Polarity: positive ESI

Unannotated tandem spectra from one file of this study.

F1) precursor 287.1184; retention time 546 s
MZ	abundance
185.093	100
76.019	33
127.028	33
184.050	33
45.044	29
101.022	29
114.031	29
168.108	29
205.166	29

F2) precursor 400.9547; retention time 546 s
MZ	abundance
203.049	100
383.125	100
153.064	87
271.178	87
297.151	87
320.064	87

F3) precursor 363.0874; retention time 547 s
MZ	abundance
363.088	100
345.075	9
201.035	7
185.040	4
258.167	2

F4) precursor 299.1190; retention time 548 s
MZ	abundance
225.043	100
212.008	78
152.054	18
196.017	11
57.069	7
93.044	4
194.060	4
250.990	4

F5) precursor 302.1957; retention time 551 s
MZ	abundance
58.063	100
123.116	67
57.069	33
71.084	33
75.042	33
135.115	33
91.054	29
102.088	29
145.952	29
161.097	29

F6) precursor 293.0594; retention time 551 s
MZ	abundance
101.059	100
141.117	88
200.999	88

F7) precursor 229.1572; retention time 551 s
MZ	abundance
70.063	100
142.092	50
43.054	24
141.110	24
67.053	21
109.099	21

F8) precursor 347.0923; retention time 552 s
MZ	abundance
98.984	100
173.121	67
59.058	33
128.107	33
185.059	33
72.078	29
121.049	29
167.001	29
311.214	29

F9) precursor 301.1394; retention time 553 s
MZ	abundance
98.974	100
285.043	100
121.069	49
180.967	49
95.060	43
140.022	43
159.001	43
238.111	43

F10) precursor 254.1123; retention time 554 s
MZ	abundance
59.064	100
93.079	49
123.059	49
133.101	49
144.068	49
81.034	43
106.998	43
178.036	43

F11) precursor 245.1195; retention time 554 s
MZ	abundance
70.065	100
112.091	53
55.055	35
59.059	17
100.074	17
115.040	17
143.085	17
158.078	17
82.032	15
108.085	15

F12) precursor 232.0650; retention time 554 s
MZ	abundance
168.065	100
140.033	88
96.046	19
94.066	14
122.060	14
152.071	14
68.054	10
87.054	10
67.044	5
77.041	5

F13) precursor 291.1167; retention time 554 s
MZ	abundance
129.065	100
159.023	100
85.028	60
111.052	40
82.056	20
129.054	20
147.965	20
153.031	20
273.209	20
100.075	17

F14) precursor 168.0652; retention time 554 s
MZ	abundance
82.024	100
84.993	100
94.060	100
99.101	100
126.031	100
139.111	100
59.925	88
86.066	88
151.130	88

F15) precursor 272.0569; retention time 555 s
MZ	abundance
93.053	100
93.062	100
100.109	100
118.084	100
136.033	100
57.028	49
75.041	49
81.034	49
100.105	49
109.023	49

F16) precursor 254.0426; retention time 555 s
MZ	abundance
109.077	100
98.062	67
81.069	33
109.071	33
123.066	33
45.033	29
79.056	29
94.060	29
119.084	29
139.073	29

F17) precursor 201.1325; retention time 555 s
MZ	abundance
86.098	100
98.976	67
56.050	33
98.091	33
118.939	33
85.053	29
112.062	29

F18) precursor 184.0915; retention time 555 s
MZ	abundance
82.996	100
169.066	42
138.026	34
95.059	17
127.029	17
137.013	17
80.048	8
124.099	8
102.008	7
129.051	7

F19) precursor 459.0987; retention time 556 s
MZ	abundance
219.021	100
158.992	20
279.043	13

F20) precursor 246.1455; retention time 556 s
MZ	abundance
84.044	100
130.047	65
70.064	26
130.039	26
84.039	13
101.057	13
145.014	13
41.040	11

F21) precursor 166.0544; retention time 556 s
MZ	abundance
83.999	100
56.050	60
82.994	40
103.052	40
120.084	40
56.045	20
120.077	20
67.030	17
96.043	17

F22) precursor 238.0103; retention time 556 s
MZ	abundance
85.029	100
45.044	12
44.049	8
58.065	8
60.082	8
116.993	4
122.059	4
126.074	4
144.100	4
71.011	3

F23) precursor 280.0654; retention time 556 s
MZ	abundance
149.025	100
150.025	87
57.070	16
85.028	6
98.977	4
158.998	4

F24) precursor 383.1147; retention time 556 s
MZ	abundance
203.052	100
143.020	5

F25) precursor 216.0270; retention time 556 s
MZ	abundance
85.027	100
125.010	100
66.041	88
121.098	88

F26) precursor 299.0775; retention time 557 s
MZ	abundance
212.012	100
225.043	63
225.030	31
211.993	15
240.066	15
283.046	15
71.047	13
74.060	13
115.102	13
137.057	13

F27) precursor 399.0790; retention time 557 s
MZ	abundance
158.993	100
219.020	40
141.109	4
90.969	3
116.994	3
178.158	3
213.115	3
273.976	3
281.976	3
381.034	3

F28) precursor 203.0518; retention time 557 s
MZ	abundance
72.078	100
82.994	49
101.006	43
143.056	43
185.099	43

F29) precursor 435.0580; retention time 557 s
MZ	abundance
219.021	100
158.994	73
254.991	28
141.112	19
120.077	8
271.103	8

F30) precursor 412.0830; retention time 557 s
MZ	abundance
160.035	100
297.076	11
116.064	4

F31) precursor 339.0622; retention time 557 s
MZ	abundance
158.997	100
98.974	46
219.015	31
98.970	15
137.099	13
214.996	13
235.050	13

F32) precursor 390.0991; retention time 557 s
MZ	abundance
160.034	100
275.088	83
116.070	5
270.077	4
305.078	4

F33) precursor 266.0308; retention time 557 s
MZ	abundance
59.061	100
122.072	18
57.069	12
57.065	6
122.068	6
137.052	6
145.989	6
207.057	6
83.052	5
151.988	5

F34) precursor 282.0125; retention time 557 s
MZ	abundance
98.975	100
102.089	31
149.021	31
68.965	15
97.026	15
124.993	15
155.008	15
128.981	13
152.956	13
192.120	13

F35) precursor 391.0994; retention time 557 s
MZ	abundance
391.099	100
149.026	98
141.115	42
71.086	17
271.063	15
229.051	10
373.089	9
331.089	7
143.032	5
203.045	4

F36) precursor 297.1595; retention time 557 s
MZ	abundance
281.055	100
237.126	60
149.030	40
194.110	40
248.984	40
73.045	20
109.102	20
264.995	20
81.073	17
134.054	17

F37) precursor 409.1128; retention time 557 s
MZ	abundance
203.052	100
296.133	100
229.059	65
391.112	65
409.110	65
149.021	32
227.097	32
253.029	32
391.079	32
89.061	27

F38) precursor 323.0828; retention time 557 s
MZ	abundance
98.975	100
158.996	79
143.021	48
59.059	31
203.052	31
287.048	31
141.098	16
201.018	16
45.046	13
86.059	13

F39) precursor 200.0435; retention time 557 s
MZ	abundance
98.975	100
110.974	7
68.962	4
85.026	4

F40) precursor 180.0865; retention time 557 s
MZ	abundance
45.033	100
57.070	20
41.039	4
85.028	4

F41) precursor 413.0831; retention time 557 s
MZ	abundance
293.039	100
233.020	81
353.067	44
172.996	18
263.023	12
301.146	12
323.051	12
198.040	6
165.011	5

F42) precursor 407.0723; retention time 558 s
MZ	abundance
227.000	100
124.988	87
151.066	87
223.059	87
353.167	87

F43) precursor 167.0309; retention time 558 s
MZ	abundance
139.124	100
84.994	41
42.036	26
98.098	26
111.091	26
70.064	19
126.126	19
137.107	19
138.115	19
81.040	13

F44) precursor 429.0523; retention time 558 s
MZ	abundance
309.009	100
429.049	21
369.038	14
203.054	10
249.002	10
341.004	3

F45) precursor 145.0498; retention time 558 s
MZ	abundance
62.929	100
69.035	61
85.024	61
43.054	39
86.063	39
71.062	20
117.048	20
51.993	16
59.011	16
111.045	16

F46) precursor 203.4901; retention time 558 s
MZ	abundance
85.028	100
60.080	5
57.033	3

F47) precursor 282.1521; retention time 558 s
MZ	abundance
102.091	100
98.977	50
282.155	36
143.020	15
158.995	13
69.034	6
85.027	5
103.038	5
167.025	5
120.066	4

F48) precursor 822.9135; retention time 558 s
MZ	abundance
280.129	100
376.225	100
72.078	50
262.107	50
363.092	50
428.179	50
475.289	50
609.812	50
628.984	50
653.119	50

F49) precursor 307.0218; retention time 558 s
MZ	abundance
59.062	100
111.040	100
144.926	100
160.892	100
163.033	100
122.072	88
261.184	88

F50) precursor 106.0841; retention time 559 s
MZ	abundance
45.032	100
70.062	42
42.032	29
44.048	22
91.052	10
41.038	8
65.041	6
77.036	6
88.078	6
57.066	4

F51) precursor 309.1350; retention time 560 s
MZ	abundance
170.066	100
122.074	23
188.070	20
59.062	12
122.065	8
59.045	4
220.062	4
74.007	3
95.085	3
111.021	3

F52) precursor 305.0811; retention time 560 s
MZ	abundance
305.081	100
143.032	22
245.065	5
287.077	5
69.068	3
111.117	3
112.122	3
287.051	1
293.797	1
81.046	1

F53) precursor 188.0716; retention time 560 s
MZ	abundance
70.064	100
72.081	8
43.018	5
55.055	5
68.050	5
145.087	5

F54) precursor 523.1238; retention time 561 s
MZ	abundance
523.128	100
361.073	2
505.124	1
345.067	1
521.477	1

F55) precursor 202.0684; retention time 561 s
MZ	abundance
86.098	100
102.089	100
58.064	80
132.057	80
161.082	80
44.049	60
85.064	60
93.047	60
109.064	60
120.054	60

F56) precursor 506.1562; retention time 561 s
MZ	abundance
116.071	100
141.117	56
276.085	19
70.065	19
275.088	12
391.145	12

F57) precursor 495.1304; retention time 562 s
MZ	abundance
495.135	100
130.096	19
130.093	14
112.088	9
70.063	2
138.051	2
347.086	2

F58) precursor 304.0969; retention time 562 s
MZ	abundance
69.067	100
111.119	90
43.056	13
71.049	13
113.060	10
41.038	7
83.086	7
244.079	7
55.052	3
83.078	3

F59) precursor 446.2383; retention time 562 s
MZ	abundance
446.233	100
202.106	73
266.038	39
145.052	14
123.116	10
162.075	10
206.012	10
246.135	10
73.047	7
98.983	7

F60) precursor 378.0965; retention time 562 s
MZ	abundance
378.100	100
216.048	46
332.099	23
141.112	11
203.048	11
333.074	11
139.061	10
188.053	10
286.158	10

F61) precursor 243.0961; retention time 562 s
MZ	abundance
118.072	100
143.028	100
57.070	88
113.084	88
130.113	88

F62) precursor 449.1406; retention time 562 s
MZ	abundance
214.040	100
269.086	10
274.056	6
116.068	3

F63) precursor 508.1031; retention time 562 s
MZ	abundance
463.095	100
116.068	67
116.067	33
160.033	33
393.012	33
242.076	29
428.076	29

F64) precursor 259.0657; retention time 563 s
MZ	abundance
244.095	100

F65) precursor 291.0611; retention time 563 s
MZ	abundance
159.027	100
111.042	12
59.057	11
137.130	11

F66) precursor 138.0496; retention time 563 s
MZ	abundance
65.037	100
94.033	100
92.040	87
98.058	87

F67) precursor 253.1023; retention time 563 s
MZ	abundance
98.985	100
138.036	33
197.118	33
235.089	33
55.023	29
94.051	29
179.151	29

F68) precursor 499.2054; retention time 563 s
MZ	abundance
269.080	100
384.147	13

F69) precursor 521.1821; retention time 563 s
MZ	abundance
291.069	100
406.116	14

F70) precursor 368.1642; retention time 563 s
MZ	abundance
253.103	100
235.089	17
116.071	6
70.067	4
138.051	4
207.092	4

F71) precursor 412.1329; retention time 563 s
MZ	abundance
160.036	100
297.085	7
97.102	3
142.090	3
248.084	3
371.018	3

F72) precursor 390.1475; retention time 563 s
MZ	abundance
160.031	100
275.082	68
275.077	28
116.068	3
178.032	3

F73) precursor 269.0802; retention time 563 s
MZ	abundance
154.020	100
136.007	94
70.063	83
152.000	17
105.996	13
138.023	13
223.075	13
172.027	9
108.018	4
151.993	4

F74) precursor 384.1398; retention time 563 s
MZ	abundance
269.082	100
154.018	14
251.071	5
136.005	4

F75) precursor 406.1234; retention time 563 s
MZ	abundance
291.065	100
176.007	3

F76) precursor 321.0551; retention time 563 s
MZ	abundance
159.999	100
204.125	100
98.974	65
149.023	65
174.040	65
149.013	32
70.075	27
91.055	27

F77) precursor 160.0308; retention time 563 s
MZ	abundance
70.065	100
45.045	5

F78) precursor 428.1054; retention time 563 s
MZ	abundance
253.102	100
160.035	60
428.108	17
116.071	15
176.007	9
198.060	9
368.176	9
291.060	6

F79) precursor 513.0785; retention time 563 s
MZ	abundance
428.116	100
176.010	42
412.142	42
398.153	13
70.064	11
126.022	11
141.113	11
313.038	11
332.061	11
380.036	11

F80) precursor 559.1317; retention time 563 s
MZ	abundance
384.143	100
559.137	48
269.079	39
141.109	19
444.103	19
269.056	10
329.041	10
382.932	10
444.050	10
72.085	8

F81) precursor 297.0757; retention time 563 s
MZ	abundance
160.036	100
149.028	15
281.041	15
69.072	7
83.083	6
136.066	6
232.956	6
254.101	6

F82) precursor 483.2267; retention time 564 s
MZ	abundance
253.102	100
368.170	38
138.054	34
116.071	5

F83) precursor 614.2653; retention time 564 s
MZ	abundance
384.144	100
269.077	14
357.082	5
359.063	5
415.250	3

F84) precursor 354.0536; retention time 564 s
MZ	abundance
116.073	100
291.060	100
116.068	49
138.049	49
239.104	49
249.060	43

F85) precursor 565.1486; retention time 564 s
MZ	abundance
428.112	100
428.088	37
565.141	37
310.300	9
364.986	9
412.121	9
115.985	8
333.088	8
434.997	8
453.143	8

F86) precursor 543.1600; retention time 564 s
MZ	abundance
428.102	100
543.159	75
428.090	33
525.144	7
291.062	6
359.147	6
404.078	6
498.223	6

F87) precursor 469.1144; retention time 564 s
MZ	abundance
291.066	100
123.939	67
312.906	67
107.052	29
283.150	29
296.051	29
411.203	29

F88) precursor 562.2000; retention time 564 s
MZ	abundance
332.077	100
217.016	21
384.136	21
160.036	14
94.925	7
94.930	7
217.008	7
138.048	6
235.026	6
320.104	6

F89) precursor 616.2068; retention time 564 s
MZ	abundance
116.070	100
386.133	8
384.112	4
438.037	4
531.039	4
190.998	3
428.214	3
580.007	3

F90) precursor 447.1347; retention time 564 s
MZ	abundance
269.089	100
217.018	61
116.070	36
246.132	36
332.076	24
149.019	12
246.113	12
247.143	12
341.000	12
317.099	10

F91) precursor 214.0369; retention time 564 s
MZ	abundance
98.974	100
70.066	25
56.966	9
136.011	9
56.964	4
77.035	4
105.990	4

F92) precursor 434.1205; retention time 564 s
MZ	abundance
160.034	100
116.069	24
269.081	16
434.114	16
138.049	8
292.064	8
71.087	7
185.121	7
233.115	7
416.086	7

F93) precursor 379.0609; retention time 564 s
MZ	abundance
199.062	100
132.102	88
166.951	88
349.159	88

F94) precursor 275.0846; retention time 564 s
MZ	abundance
70.064	100
185.039	100
275.083	100
149.103	88
220.100	88

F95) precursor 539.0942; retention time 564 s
MZ	abundance
539.097	100
283.053	4
284.055	3
282.054	2
494.119	2

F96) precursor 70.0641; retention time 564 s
MZ	abundance
70.063	100
68.049	15
43.053	12
41.038	10
42.033	1
44.049	1
53.037	1
43.005	1

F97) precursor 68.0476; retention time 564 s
MZ	abundance
68.050	100
41.039	23
41.026	8

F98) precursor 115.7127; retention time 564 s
MZ	abundance
70.065	100

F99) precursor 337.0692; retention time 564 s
MZ	abundance
160.033	100
182.079	40
154.079	20
160.029	20
123.124	17
162.130	17
270.089	17

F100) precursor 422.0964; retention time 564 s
MZ	abundance
116.068	100
307.037	28
191.972	13
302.060	13
150.914	12
274.096	12
334.053	12
